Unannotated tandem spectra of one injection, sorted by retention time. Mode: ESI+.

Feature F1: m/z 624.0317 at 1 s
477.9881:5 540.0047:11 558.0150:4 622.0286:100

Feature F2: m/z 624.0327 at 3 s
477.9882:4 540.0048:12 558.0143:4 622.0283:100

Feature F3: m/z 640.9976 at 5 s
207.9500:15 228.0771:17 240.9652:12 247.9290:22 328.0492:12 329.8215:16 329.9697:12 330.8705:14 340.7686:16 393.9862:12 395.0140:14 403.9001:14 479.8889:15 482.9457:12 490.0042:13 497.9307:12 499.0016:14 518.0042:13 537.9893:13 540.0218:13 540.9802:15 562.0105:12 565.7322:15 582.0087:29 582.0455:17 582.0999:15 583.0233:17 583.7239:15 602.0186:100 603.0165:18 604.0353:16 617.9621:13 619.9753:16 622.0234:16 623.9829:13 637.9857:12

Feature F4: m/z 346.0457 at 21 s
77.8826:8 98.0604:8 101.1050:8 118.0576:8 119.0382:8 126.0201:14 129.0543:9 132.8715:9 136.0614:100 136.9314:9 137.0457:23 137.8474:8 140.9822:9 145.9764:10 147.1102:8 148.1107:8 154.0491:9 158.9965:8 167.0128:9 167.0694:9 169.1285:8 179.0457:9 185.1284:8 187.0588:8 193.0537:8 205.0934:10 223.0265:8 237.0204:8 240.0307:8 250.1156:10 258.0542:9 267.1147:13 268.8643:8 284.9079:8 300.1599:9 338.1002:9

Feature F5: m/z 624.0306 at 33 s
393.9715:4 475.9934:3 477.9886:6 540.0057:14 558.0150:5 622.0287:100

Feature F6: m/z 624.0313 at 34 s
477.9875:4 540.0042:12 558.0154:4 622.0283:100

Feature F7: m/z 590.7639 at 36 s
102.0527:17 135.0319:11 136.0745:47 152.0539:21 170.0613:13 173.0898:15 175.1163:19 178.9496:11 183.0716:11 207.1111:100 208.1173:16 208.1943:11 209.1056:10 227.0716:12 230.1228:10 235.1073:18 236.1151:10 275.1330:13 296.9482:12 303.1764:11 309.1423:10 364.1480:11 369.1351:15 383.1045:11 393.1970:11 406.1796:11 432.2145:24 448.1732:13 457.3754:14 532.1862:11 543.2576:16 546.9982:10 555.9482:11 559.2191:11 561.2755:12 583.5179:13

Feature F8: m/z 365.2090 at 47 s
101.1137:16 129.1022:30 130.0871:45 131.1038:18 139.8357:13 141.0670:16 141.1012:56 147.1128:36 152.0813:13 157.0966:66 158.0951:24 169.0940:31 185.0930:58 185.1631:42 186.1681:15 199.1053:18 222.0937:16 226.1207:29 227.0968:13 238.1230:35 238.9307:13 244.1289:13 245.1205:22 245.9526:14 253.1110:22 254.1503:13 256.1283:23 262.1397:100 263.1388:18 266.1115:13 284.1253:29 296.1823:15 302.1399:16 315.1690:14 326.1417:17 333.1732:30

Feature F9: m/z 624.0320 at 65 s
477.9875:4 540.0035:11 558.0135:4 622.0284:100

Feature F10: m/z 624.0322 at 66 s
393.9693:3 477.9874:4 540.0048:11 558.0135:4 622.0283:100

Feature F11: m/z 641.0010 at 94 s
259.0154:12 289.8296:12 290.9122:13 297.9909:12 308.0060:14 317.9878:21 331.9614:13 350.8837:13 365.9048:12 394.7138:13 410.9264:12 415.9686:12 418.7375:13 430.3587:17 430.8749:15 431.3750:12 439.9801:19 449.0414:14 453.9088:12 455.9894:13 465.4981:15 489.0755:13 495.9932:13 518.0186:16 521.2241:12 538.0360:19 539.0167:14 540.0072:16 562.0073:15 575.0966:15 582.0270:18 598.0198:12 602.0256:100 603.0187:30 615.8618:12 622.0416:19

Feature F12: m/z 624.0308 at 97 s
475.9923:3 477.9890:5 540.0049:13 558.0146:5 622.0287:100 624.0307:3

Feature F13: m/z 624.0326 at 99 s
393.9690:3 477.9877:5 540.0051:12 558.0145:4 622.0283:100

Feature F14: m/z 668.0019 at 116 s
287.9388:3 321.1686:3 331.9513:3 371.9562:3 377.8908:4 393.9603:5 416.9720:4 477.9975:5 497.2654:3 520.2977:3 540.0010:10 545.9561:3 558.0095:3 604.3198:3 622.0268:100 623.0319:13 624.0392:5 649.9915:3

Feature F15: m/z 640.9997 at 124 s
60.0417:71 114.0545:27 115.0920:28 168.9444:30 305.0789:30 309.2121:30 321.0117:30 340.8386:29 363.0891:32 365.4251:38 390.8443:38 413.9252:35 428.9930:30 437.9722:28 447.2338:36 466.8988:29 473.9868:27 474.7193:35 505.5182:39 517.7583:30 522.5925:34 523.6758:27 529.4759:28 540.0387:32 560.0521:31 575.8148:34 582.0158:39 583.0176:29 602.0155:100 603.0189:39 604.2410:28 617.9575:44 617.9896:41 620.0057:30 622.0298:45 630.2630:28

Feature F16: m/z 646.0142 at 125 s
133.9770:8 228.0983:8 259.0826:11 304.9051:9 312.0568:11 313.2146:8 315.1407:9 318.6552:8 343.0025:8 345.8465:10 359.1897:8 383.0887:9 401.4282:12 424.7495:8 437.1771:8 447.9412:9 461.7055:8 467.7679:9 476.7379:9 498.9307:10 514.0650:10 519.5622:9 522.0602:8 526.9692:8 540.0011:9 561.8952:9 565.2498:9 602.0348:9 614.9531:14 620.2106:8 622.0193:8 638.8560:8 644.0069:100 644.0815:10 644.3326:15 644.4266:9

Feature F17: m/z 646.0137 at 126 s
132.0718:10 211.9470:9 298.1695:11 340.9598:10 341.2208:11 351.9879:9 375.1795:8 384.1529:9 400.8383:10 409.0685:10 412.9904:9 416.2324:9 423.4708:12 425.3650:11 445.1697:10 453.9214:10 460.1503:9 461.0857:9 466.9591:12 467.2645:10 477.1334:8 485.5913:9 492.1170:10 492.7264:14 493.9642:12 496.9101:10 532.7324:9 532.7783:11 535.8975:8 552.5791:10 570.7805:9 589.7503:9 622.0239:11 643.7296:12 644.0085:100 644.3235:10

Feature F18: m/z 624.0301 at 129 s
393.9677:3 475.9918:3 477.9875:5 540.0050:14 558.0146:5 622.0286:100

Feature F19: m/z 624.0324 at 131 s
393.9670:3 475.9942:4 477.9880:5 540.0057:13 558.0153:4 622.0285:100

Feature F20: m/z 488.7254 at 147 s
89.1192:11 113.0810:14 120.0799:100 121.0832:12 123.0658:12 160.9294:13 169.0948:18 173.0494:15 175.0651:11 175.1192:37 177.1005:21 191.1167:26 231.1159:12 255.1441:51 270.0658:12 273.1460:12 276.1266:26 283.1656:13 288.0770:18 293.1766:12 303.0141:14 309.2227:14 326.1681:19 327.1633:12 327.1885:13 343.2069:54 343.2533:14 349.9039:12 355.2103:12 356.7160:12 385.1366:17 398.2391:12 402.1505:17 421.1805:12 458.2332:23 459.2426:14

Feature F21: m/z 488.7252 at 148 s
109.0457:6 112.0840:5 115.0837:8 116.0727:9 120.0799:100 121.0847:13 129.0670:17 130.0917:8 141.0991:10 158.0879:5 173.0524:7 175.1199:10 177.1005:35 185.0974:7 191.1197:12 197.1481:5 205.0953:21 212.1399:9 216.0918:7 219.1045:7 231.0580:12 232.1167:6 255.1451:56 256.1463:10 272.1727:12 276.1343:17 277.1359:10 288.0817:16 308.1855:6 326.1797:13 343.2069:32 344.2074:9 359.1203:8 372.9395:5 441.2133:8 458.2377:16

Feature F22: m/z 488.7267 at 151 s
103.0526:3 115.0860:5 120.0803:100 121.0834:16 129.0640:6 140.0820:8 158.0914:9 169.0959:4 173.0535:4 175.1171:16 177.1012:18 178.1069:5 191.1174:8 205.0952:10 212.1386:5 219.1103:6 230.1505:5 244.0956:3 255.1430:39 256.1474:8 272.1702:11 276.1346:10 288.0812:9 326.1794:5 341.1044:3 343.2069:26 344.2138:4 345.2172:3 359.1206:4 402.1578:3 458.2318:14 459.2359:6

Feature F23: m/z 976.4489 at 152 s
72.9214:12 158.1141:11 175.1205:14 213.0060:13 255.1416:9 343.2029:11 344.2085:13 353.2439:10 359.1296:9 375.1682:12 421.3441:14 452.0710:10 488.9612:12 491.2082:13 518.4880:9 520.2134:13 538.9614:9 548.8477:13 571.5561:10 575.8560:14 577.3757:13 589.7748:10 595.4482:12 620.5382:10 622.0245:10 646.0853:13 677.3070:10 702.0120:9 722.8831:17 735.9769:10 758.9050:10 788.2358:12 804.5966:11 823.3168:9 874.2075:10 976.4389:100

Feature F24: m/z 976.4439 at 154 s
158.0841:6 234.9635:9 247.0838:6 272.1778:10 343.2119:13 344.2189:20 393.0315:7 442.3818:9 458.2409:11 469.1897:7 476.0344:7 518.2070:8 521.3514:7 546.2815:7 583.8111:7 601.6708:9 605.6168:7 622.0302:15 623.1088:8 626.3322:7 634.2517:7 683.0735:7 713.2513:10 724.0017:6 773.2156:7 786.8337:7 788.7665:7 789.3367:8 803.0897:8 816.9047:7 820.3782:7 846.2133:7 847.5975:6 868.8254:7 974.1645:7 976.4413:100

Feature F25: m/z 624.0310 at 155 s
477.9880:5 540.0053:10 558.0139:4 622.0284:100

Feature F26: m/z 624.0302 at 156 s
393.9702:3 455.9855:3 475.9933:4 477.9879:5 540.0040:11 558.0140:4 622.0284:100

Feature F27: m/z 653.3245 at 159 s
104.0538:12 112.0825:11 116.0720:12 120.0833:35 143.0832:13 156.0736:16 158.0926:16 198.0938:18 203.1149:13 213.1280:12 241.1354:16 259.1166:20 259.1347:26 277.1504:13 278.1089:12 288.0299:11 304.1675:16 314.1629:11 344.8444:12 360.1486:25 360.1782:15 360.2010:12 378.1651:18 386.2154:14 430.2390:15 473.1338:13 503.4443:11 529.4761:11 540.2002:13 545.9467:12 554.7288:14 575.6504:11 582.7248:13 598.0296:15 600.2656:17 653.3237:100

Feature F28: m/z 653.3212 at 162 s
120.0794:18 129.1051:9 158.0925:11 169.0971:9 175.1195:10 213.1309:10 259.1065:16 270.1479:9 311.1506:9 323.1905:9 324.1285:11 342.1517:13 348.1526:9 359.9900:9 384.1257:11 387.1586:10 398.2130:9 399.1568:9 412.8167:10 434.3563:9 436.1957:9 443.1942:10 461.1942:9 465.2191:12 503.7971:10 532.8336:9 562.0087:9 564.8100:9 596.7989:9 608.2694:9 622.0322:20 623.3047:12 624.2931:9 630.7030:9 650.4125:10 653.3193:100

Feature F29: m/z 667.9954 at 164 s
136.0607:7 140.0430:7 186.0826:6 220.8794:9 232.9240:6 326.1131:6 335.3569:7 339.1727:6 378.2004:8 413.9701:6 415.9710:8 420.1850:6 455.9805:6 462.0609:10 480.2471:6 486.6535:6 491.1421:7 493.1642:7 495.1153:6 504.2486:7 534.1255:8 558.0037:8 560.2080:8 570.2532:6 571.4610:7 577.5192:7 591.2354:9 596.8672:7 602.0344:7 622.0260:100 623.0246:12 624.0373:7 641.4901:12 655.7480:6 658.3293:6 661.4275:6

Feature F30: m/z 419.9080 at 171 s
106.0509:14 111.0521:22 115.0839:20 115.9627:18 120.0951:13 129.1008:45 130.0837:15 136.0759:21 143.0796:41 143.1018:13 157.0557:24 162.0752:14 167.1205:25 173.1272:100 175.1231:18 186.1212:32 195.1133:26 197.1266:18 200.1411:18 201.1218:17 206.0803:19 212.1022:17 214.1199:19 215.1372:16 225.1187:17 228.1320:32 230.1485:19 257.1604:16 258.1130:15 272.1568:20 305.9208:14 313.2090:20 314.1935:14 325.6963:14 331.2104:19 416.7159:15

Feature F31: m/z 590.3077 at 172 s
101.0702:27 121.0736:23 128.1175:19 129.0652:19 129.1012:100 140.1135:25 157.0977:19 159.0752:22 167.0819:25 171.1088:21 183.1488:32 185.1252:18 187.1427:29 195.0772:33 216.1339:28 231.1012:31 240.1311:20 241.0798:19 257.1227:22 258.1101:31 313.1845:22 314.1314:20 324.1449:19 327.1585:18 354.1833:20 358.2249:18 368.1834:22 369.1682:22 386.1934:21 404.2188:34 423.2457:23 443.2325:21 471.7422:19 472.2492:20 576.7958:22 585.2915:19

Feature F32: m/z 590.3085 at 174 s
129.1010:100 130.0836:18 147.1124:32 167.1133:26 183.1473:42 184.1087:19 187.1456:27 195.0746:45 195.1137:31 203.1028:35 211.1429:18 212.0997:33 213.1231:18 216.1307:27 230.1118:19 231.0957:38 240.0981:50 240.1347:36 241.0798:29 258.1076:19 258.1456:42 276.1556:23 313.1918:62 341.1781:27 387.1908:36 404.2174:24 424.2197:33 442.2296:37 443.2205:25 471.7191:25 472.2384:22 480.2437:27 480.7402:25 520.2581:22 533.2460:37 569.3057:18

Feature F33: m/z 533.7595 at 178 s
101.0688:15 102.0532:21 129.1011:16 130.0554:14 133.0480:13 136.0747:12 139.0837:16 146.0579:12 147.0771:12 158.0889:22 171.0750:24 173.1270:100 174.1349:29 183.1092:12 185.0902:17 187.0742:25 189.0862:40 199.1091:12 201.1243:27 203.1223:27 231.1138:14 245.0919:12 251.1003:20 257.1638:15 258.1476:20 269.1364:14 272.1207:15 275.1671:12 381.6722:12 388.1656:12 410.7892:12 413.2064:12 454.2115:12 459.2373:14 485.2538:12 526.2297:12

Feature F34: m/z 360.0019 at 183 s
114.0893:15 115.0891:14 117.1079:19 120.0780:100 129.0723:14 129.1009:22 130.0976:22 132.0858:26 136.0724:33 147.1071:24 155.0064:15 155.0782:22 157.0637:16 159.0890:34 159.1133:39 160.0938:14 170.0576:18 175.1144:24 176.1091:19 185.0957:14 187.0872:14 187.1452:21 189.0860:14 198.1257:21 212.9567:16 213.1296:15 231.1452:17 235.0826:14 246.1581:27 250.1593:15 258.1534:20 312.1633:19 322.8186:14 339.2223:16 347.1657:14 357.1110:15

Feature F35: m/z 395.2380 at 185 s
110.0682:21 120.0801:15 127.0811:17 129.1003:67 130.0860:28 147.1108:68 171.0770:43 173.1274:17 175.1143:17 183.1103:36 185.1638:100 186.1635:18 189.0844:40 195.1094:15 199.0685:20 201.1226:39 212.1095:14 215.1419:21 217.0816:79 229.1169:15 230.1480:27 248.1586:85 249.1604:24 260.1969:19 270.9697:17 285.1622:14 291.1303:15 298.1379:23 311.1402:14 312.1470:15 313.1552:15 316.1530:19 330.1692:27 331.1648:17 361.2445:29 393.2118:37

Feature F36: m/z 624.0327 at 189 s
477.9874:4 540.0047:11 558.0135:4 622.0286:100

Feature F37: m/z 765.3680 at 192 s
110.0703:29 175.1197:11 181.1065:15 183.1118:10 192.0790:8 209.1021:21 210.1056:10 238.1263:10 248.1185:10 266.1231:14 269.9347:7 294.1124:7 309.1659:8 319.1844:7 320.1714:7 337.1990:22 365.1889:17 400.2102:14 408.2299:17 409.2316:7 417.2414:9 436.2309:14 437.2343:7 452.1131:7 618.3110:7 622.2925:10 651.8044:10 652.3019:8 658.8146:8 687.3312:7 688.3489:7 696.0125:8 745.3922:12 756.3470:10 758.3682:8 765.3664:100

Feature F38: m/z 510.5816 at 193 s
102.0552:17 110.0712:63 119.0484:9 129.0649:12 136.0753:100 155.0820:14 157.1326:9 158.0928:13 173.0907:21 175.1187:34 176.1219:10 181.1059:17 201.0867:29 209.1015:25 215.1380:13 238.1285:11 243.1319:10 248.1140:20 258.1064:15 266.1248:31 269.1237:17 272.1225:10 287.1371:13 304.1601:25 337.1616:10 337.1971:18 365.1903:16 379.1821:10 394.1793:10 417.2417:30 418.2405:10 436.2276:21 465.2516:9 488.2791:52 489.2815:22 493.2462:9

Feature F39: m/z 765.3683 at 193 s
110.0708:47 157.0932:10 169.1025:10 175.1193:35 181.1083:15 203.0965:10 209.1024:21 228.1347:11 255.1545:10 258.1029:12 266.1165:17 324.1181:9 337.1944:35 365.1920:56 408.2369:10 421.1693:9 422.1740:10 436.2293:42 437.2223:10 470.2641:10 493.2479:17 594.3019:11 602.0158:9 622.2938:19 635.2802:9 651.8063:19 652.3008:18 676.3081:9 677.9678:20 687.3181:11 698.2471:10 715.8361:11 745.3760:13 756.3585:18 762.3635:9 765.3691:100

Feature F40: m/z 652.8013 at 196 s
129.1014:100 130.0885:20 169.0955:19 185.0929:17 209.0939:21 213.0878:19 226.1161:53 240.1300:26 244.1281:47 258.1447:24 276.1526:23 314.1617:20 316.1307:20 324.1466:19 337.1829:16 338.1421:15 342.1223:26 344.1263:39 355.1635:27 367.1661:17 389.2404:22 390.2192:20 391.1857:24 400.2212:15 407.6732:16 415.1624:53 468.2167:17 502.3778:15 516.2065:19 517.2335:17 526.1873:20 544.2062:46 560.2127:18 561.2213:15 590.3018:20 652.8090:67

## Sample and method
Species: Homo sapiens
Mass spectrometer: maXis
Material: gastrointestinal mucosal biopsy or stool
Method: aqueous extract, maXis
Dataset: Human dataset
MassIVE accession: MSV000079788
